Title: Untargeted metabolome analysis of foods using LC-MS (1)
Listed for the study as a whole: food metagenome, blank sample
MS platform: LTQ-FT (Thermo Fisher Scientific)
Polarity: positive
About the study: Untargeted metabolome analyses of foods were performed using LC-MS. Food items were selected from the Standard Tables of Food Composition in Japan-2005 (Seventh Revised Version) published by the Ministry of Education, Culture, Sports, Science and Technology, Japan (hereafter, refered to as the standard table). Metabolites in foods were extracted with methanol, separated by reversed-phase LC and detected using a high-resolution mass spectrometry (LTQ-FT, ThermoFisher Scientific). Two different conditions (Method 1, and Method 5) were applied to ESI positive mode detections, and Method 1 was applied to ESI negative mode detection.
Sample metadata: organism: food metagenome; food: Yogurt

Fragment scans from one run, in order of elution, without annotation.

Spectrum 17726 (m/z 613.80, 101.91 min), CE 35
267.041=174,
269.141=240,
271.263=179,
282.306=395,
349.229=181,
356.243=179,
357.038=263,
357.918=458,
448.651=247,
453.096=178,
509.198=193,
549.912=185,
564.456=149,
567.741=235,
581.075=153,
595.344=999,
596.421=855,
597.368=473

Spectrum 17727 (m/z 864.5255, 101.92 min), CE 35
251.078=28,
269.313=28,
433.457=39,
477.193=116,
551.821=34,
611.481=34,
639.353=119,
655.279=87,
691.322=29,
699.387=33,
743.295=633,
759.367=53,
775.723=28,
803.130=45,
829.445=30,
832.620=27,
845.833=83,
847.331=999

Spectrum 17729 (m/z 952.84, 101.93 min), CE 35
311.340=94,
373.196=72,
431.287=75,
441.076=56,
520.960=142,
531.497=52,
698.682=96,
701.310=213,
740.314=66,
743.359=65,
813.704=54,
831.577=206,
847.276=64,
853.960=60,
907.108=66,
917.397=56,
935.435=999,
936.886=771

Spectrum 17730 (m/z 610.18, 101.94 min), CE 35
266.923=52,
281.071=64,
339.033=47,
355.159=999,
371.295=77,
509.395=47,
521.323=70,
533.024=54,
551.657=40,
560.098=106,
561.322=32,
576.815=89,
579.418=34,
582.873=44,
591.647=455,
592.336=106,
593.306=79,
594.212=38

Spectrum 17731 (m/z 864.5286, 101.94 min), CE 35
250.926=37,
309.144=98,
329.311=193,
477.401=79,
521.067=66,
551.289=111,
595.135=38,
611.455=85,
639.109=141,
641.524=60,
665.488=38,
699.371=67,
743.291=570,
759.187=40,
813.379=41,
834.650=38,
845.768=78,
847.283=999

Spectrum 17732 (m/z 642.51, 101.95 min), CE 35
262.963=78,
279.200=54,
287.168=102,
369.409=53,
375.323=67,
391.067=57,
392.899=97,
433.362=362,
460.895=54,
491.883=53,
507.268=86,
566.048=55,
593.279=86,
611.206=98,
613.784=96,
623.299=122,
624.060=118,
625.371=999

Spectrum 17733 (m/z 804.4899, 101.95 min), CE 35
313.066=227,
329.365=87,
382.869=114,
417.037=58,
463.456=409,
505.195=191,
513.183=109,
547.585=190,
570.560=81,
577.302=174,
600.628=50,
604.165=68,
699.389=106,
737.838=49,
743.867=104,
768.894=54,
785.731=245,
787.282=999

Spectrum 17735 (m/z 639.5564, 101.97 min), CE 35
273.147=121,
283.334=126,
327.362=184,
369.405=445,
371.330=244,
372.456=390,
389.426=462,
390.405=311,
407.057=173,
408.039=193,
468.370=138,
568.590=107,
591.461=121,
611.640=580,
612.557=555,
621.670=999,
622.506=693,
623.467=161

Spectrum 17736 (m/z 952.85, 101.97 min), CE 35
440.948=45,
459.540=78,
477.200=141,
486.661=55,
521.262=54,
612.199=48,
640.066=70,
652.918=90,
701.506=45,
797.212=53,
803.335=92,
831.624=305,
854.133=40,
891.433=83,
897.843=79,
903.422=169,
935.277=586,
936.859=999

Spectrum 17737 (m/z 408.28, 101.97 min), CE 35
129.008=19,
151.114=19,
194.985=106,
204.167=32,
209.028=19,
261.314=54,
287.091=40,
294.038=40,
311.253=47,
337.090=36,
358.227=39,
358.995=60,
361.440=19,
366.385=97,
377.172=999,
377.876=21,
390.303=173,
391.207=108

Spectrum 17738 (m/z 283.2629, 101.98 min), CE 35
85.095=31,
101.059=43,
106.897=33,
111.019=39,
114.980=97,
121.087=95,
122.830=38,
134.866=206,
149.073=33,
151.003=63,
163.130=27,
183.008=37,
207.212=55,
213.160=103,
223.250=38,
225.178=49,
247.078=76,
265.204=999

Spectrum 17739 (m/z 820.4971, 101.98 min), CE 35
327.176=46,
328.076=41,
328.748=63,
379.222=60,
395.445=38,
477.399=148,
552.050=37,
564.758=61,
595.260=214,
655.175=90,
699.248=999,
743.092=57,
749.266=57,
785.432=50,
789.769=43,
801.349=70,
803.293=993,
803.964=38

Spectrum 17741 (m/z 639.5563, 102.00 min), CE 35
328.406=113,
369.262=152,
370.312=176,
371.333=444,
372.381=213,
389.332=646,
390.302=172,
406.054=77,
407.164=101,
407.900=115,
425.343=72,
558.424=82,
595.343=120,
611.654=709,
612.551=323,
621.477=999,
622.510=816,
623.540=241

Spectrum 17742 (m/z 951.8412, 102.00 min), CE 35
309.385=63,
329.078=55,
373.318=117,
431.301=207,
477.315=267,
518.884=70,
642.664=83,
650.055=137,
683.978=112,
699.242=76,
701.503=218,
702.500=119,
727.274=57,
831.370=449,
916.496=93,
934.884=447,
935.611=999,
936.849=895

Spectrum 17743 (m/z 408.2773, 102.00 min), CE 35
133.047=15,
195.031=58,
209.003=32,
281.300=36,
290.943=17,
310.139=22,
325.177=20,
331.092=29,
340.837=38,
343.410=30,
355.335=20,
359.131=82,
363.000=30,
372.185=67,
377.225=999,
390.287=253,
391.204=141,
391.857=22

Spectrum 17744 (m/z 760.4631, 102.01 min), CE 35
283.083=24,
311.191=45,
339.305=26,
367.091=22,
397.133=27,
416.895=50,
450.779=25,
459.334=20,
492.306=20,
523.526=41,
577.420=49,
629.881=33,
639.131=106,
680.190=26,
699.196=75,
724.808=24,
741.603=27,
743.284=999

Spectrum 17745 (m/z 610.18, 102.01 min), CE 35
221.244=31,
267.001=128,
281.153=187,
282.934=44,
285.062=50,
323.382=30,
327.350=33,
347.297=27,
355.156=999,
371.295=65,
507.400=37,
530.660=30,
551.316=34,
560.579=39,
576.817=55,
591.559=440,
592.576=118,
593.362=44

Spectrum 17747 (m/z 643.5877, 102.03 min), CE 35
193.194=126,
265.969=114,
287.997=98,
332.945=245,
393.283=130,
408.362=111,
432.867=244,
452.321=104,
455.261=175,
492.058=136,
493.589=113,
552.301=116,
573.103=734,
576.404=101,
624.463=91,
625.535=999,
626.385=697,
627.213=155

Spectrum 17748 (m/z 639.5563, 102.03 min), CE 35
273.191=112,
344.800=73,
369.249=140,
373.190=126,
389.283=450,
390.441=166,
407.162=80,
425.171=67,
467.401=67,
553.261=64,
591.243=162,
605.073=69,
609.514=73,
611.565=578,
612.581=500,
621.506=999,
622.533=731,
623.353=252

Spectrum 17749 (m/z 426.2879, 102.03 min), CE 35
156.815=173,
173.055=155,
217.119=265,
219.272=183,
325.212=237,
327.176=259,
342.386=198,
381.367=150,
382.332=265,
384.819=291,
390.387=554,
391.296=423,
395.342=299,
399.209=162,
406.661=356,
407.433=520,
408.352=999,
409.283=451

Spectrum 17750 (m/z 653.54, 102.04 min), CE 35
249.104=251,
327.044=486,
383.406=188,
467.478=202,
470.701=202,
471.345=612,
495.710=546,
509.589=392,
526.567=196,
549.386=198,
566.115=501,
595.190=316,
599.681=333,
607.355=491,
625.999=286,
635.165=425,
635.797=999,
636.400=211

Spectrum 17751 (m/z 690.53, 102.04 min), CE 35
201.177=326,
385.242=999,
387.651=739,
390.724=343,
455.357=400,
486.090=232,
498.212=219,
518.400=231,
534.617=209,
611.684=388,
615.555=922,
631.870=212,
648.497=243,
653.663=415,
654.813=810,
659.878=988,
671.732=294,
672.592=414

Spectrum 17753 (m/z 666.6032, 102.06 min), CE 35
304.055=339,
338.215=189,
451.478=214,
459.338=456,
476.244=326,
483.560=375,
507.496=365,
517.045=494,
547.094=188,
580.371=431,
599.351=365,
604.534=296,
610.232=493,
617.509=999,
621.418=185,
648.218=453,
649.385=409,
650.253=209

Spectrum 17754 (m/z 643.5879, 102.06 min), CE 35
271.222=205,
278.203=211,
375.381=202,
387.431=102,
433.352=179,
434.103=125,
459.442=106,
506.366=114,
515.386=106,
573.299=210,
590.270=169,
591.779=189,
597.724=238,
612.369=381,
614.763=164,
624.531=205,
625.702=999,
626.432=789

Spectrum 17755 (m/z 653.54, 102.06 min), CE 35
203.211=78,
327.031=124,
383.426=185,
401.289=129,
443.429=413,
451.298=135,
453.424=84,
471.211=173,
495.412=144,
509.782=241,
527.256=86,
587.637=90,
592.540=108,
599.256=120,
617.252=96,
621.205=134,
635.511=999,
636.501=137

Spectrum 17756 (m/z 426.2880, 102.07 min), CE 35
204.990=72,
231.807=65,
281.224=121,
287.088=82,
289.254=94,
311.343=72,
329.298=102,
330.039=54,
339.249=87,
355.026=81,
381.431=106,
384.109=97,
385.284=222,
391.228=88,
394.843=173,
407.095=312,
408.255=999,
409.378=331

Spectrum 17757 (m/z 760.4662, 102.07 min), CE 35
250.929=78,
265.196=51,
268.867=76,
324.969=56,
373.115=90,
398.958=90,
461.092=78,
479.448=60,
505.254=118,
508.277=60,
523.696=51,
547.014=124,
611.336=76,
639.181=132,
655.661=66,
659.690=63,
711.440=126,
743.035=999

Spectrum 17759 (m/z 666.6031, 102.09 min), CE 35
241.090=266,
457.229=356,
522.567=747,
543.620=242,
544.246=458,
586.504=283,
593.767=256,
596.221=432,
598.059=340,
599.619=640,
603.546=240,
604.566=319,
606.525=305,
610.243=888,
617.513=951,
648.129=522,
649.216=999,
649.890=610

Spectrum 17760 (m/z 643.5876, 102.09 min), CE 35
183.907=91,
288.026=66,
302.376=144,
373.334=126,
387.989=102,
433.068=172,
434.046=106,
436.000=69,
457.832=63,
508.257=140,
542.241=65,
573.094=101,
596.335=83,
610.964=68,
615.545=108,
624.328=111,
625.869=999,
626.977=200

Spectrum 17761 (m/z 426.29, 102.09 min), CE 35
203.237=64,
223.189=101,
239.183=74,
249.193=65,
281.193=163,
296.282=63,
315.191=163,
325.220=95,
327.116=72,
328.115=101,
332.972=68,
356.321=97,
381.210=67,
381.918=69,
390.994=136,
395.312=303,
407.409=173,
408.250=999
